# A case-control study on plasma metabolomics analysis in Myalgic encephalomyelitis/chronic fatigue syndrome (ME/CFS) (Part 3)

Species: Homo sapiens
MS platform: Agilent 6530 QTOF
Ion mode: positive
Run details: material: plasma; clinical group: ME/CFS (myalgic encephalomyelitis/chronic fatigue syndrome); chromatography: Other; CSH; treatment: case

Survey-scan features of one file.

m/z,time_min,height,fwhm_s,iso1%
200.075,12.86,5.6e3,14,-
241.220,12.86,5.4e3,19,-
151.095,12.86,5.2e3,13,-
228.206,12.86,3.7e3,3,-
272.258,12.86,3.3e3,5,-
350.299,12.88,2.6e3,9,-
196.131,12.88,2.6e3,9,-
166.101,12.89,6.6e3,6,-
139.122,12.89,4.6e3,6,-
139.062,12.89,2.9e3,4,-
218.122,12.91,3.3e3,7,-
153.135,12.91,2.4e3,7,-
308.206,12.91,2.3e3,10,-
231.134,12.92,2.3e3,3,-
924.011,12.93,3.0e3,21,-
239.149,12.93,6.6e3,30,-
130.103,12.93,3.6e3,8,-
150.108,12.93,2.7e3,6,-
151.097,12.94,5.2e3,6,-
228.201,12.94,2.5e3,5,-
272.258,12.96,3.1e3,2,-
123.087,12.98,3.0e3,7,-
228.208,12.99,2.3e3,7,-
213.189,13.00,9.3e3,40,-
168.116,13.00,2.9e3,3,-
549.925,13.01,3.8e3,10,-
166.099,13.03,7.3e3,26,-
426.196,13.03,3.6e3,4,-
350.249,13.03,2.3e3,6,-
549.930,13.04,3.5e3,16,-
383.328,13.04,3.4e3,53,-
268.013,13.04,2.5e3,15,-
167.013,13.05,9.3e3,43,-
237.171,13.05,3.3e3,11,-
286.262,13.05,2.4e3,3,-
184.985,13.05,2.3e3,5,-
162.113,13.06,2.6e3,5,-
196.131,13.07,2.5e3,7,-
173.079,13.08,2.3e3,5,-
426.201,13.08,3.0e3,15,-
217.111,13.09,2.3e3,5,-
323.195,13.11,4.6e3,29,-
226.208,13.11,3.8e3,5,-
272.259,13.11,3.6e3,3,-
549.923,13.12,2.7e3,4,-
256.175,13.13,3.4e3,4,-
308.202,13.13,2.8e3,7,-
231.142,13.13,2.3e3,4,-
272.151,13.13,2.3e3,6,-
133.140,13.13,2.7e3,4,-
159.027,13.14,2.3e3,2,-
200.074,13.15,6.6e3,63,-
140.075,13.15,2.8e3,7,-
241.222,13.16,3.5e3,5,-
152.051,13.16,3.4e3,4,-
189.059,13.16,2.4e3,6,-
125.092,13.17,6.3e3,3,-
255.232,13.17,5.1e3,26,-
222.113,13.17,3.0e3,5,-
162.119,13.17,2.4e3,4,-
152.056,13.19,4.4e3,3,-
214.093,13.20,4.4e3,5,-
275.276,13.21,5.2e3,33,-
924.015,13.21,4.1e3,38,-
440.214,13.21,2.4e3,16,-
256.168,13.21,2.4e3,4,-
258.100,13.23,5.4e3,9,-
212.189,13.23,4.3e3,3,-
196.135,13.23,3.3e3,8,-
308.208,13.23,2.5e3,4,-
237.168,13.23,2.5e3,6,-
133.142,13.24,2.4e3,10,-
239.152,13.25,4.0e3,7,-
145.082,13.25,2.3e3,3,-
125.093,13.26,7.1e3,3,-
135.080,13.26,4.2e3,4,-
228.104,13.26,3.5e3,3,-
189.056,13.26,2.6e3,5,-
152.048,13.28,4.0e3,2,-
173.083,13.28,2.3e3,5,-
179.119,13.29,2.3e3,7,-
224.127,13.30,3.2e3,10,-
222.112,13.30,2.6e3,3,-
228.108,13.32,3.0e3,3,-
125.089,13.32,7.0e3,5,-
242.122,13.32,5.6e3,20,-
222.116,13.34,3.4e3,11,-
338.092,13.34,3.2e3,10,-
366.266,13.35,5.2e3,5,-
241.219,13.35,3.5e3,11,-
302.141,13.35,2.3e3,9,-
139.122,13.36,4.8e3,32,-
549.927,13.36,3.6e3,20,-
173.076,13.36,2.3e3,4,-
283.258,13.37,3.1e3,7,-
237.174,13.37,2.6e3,4,-
205.188,13.37,2.3e3,6,-
258.103,13.37,4.1e3,3,-
212.195,13.37,3.6e3,4,-
283.263,13.37,3.5e3,12,-
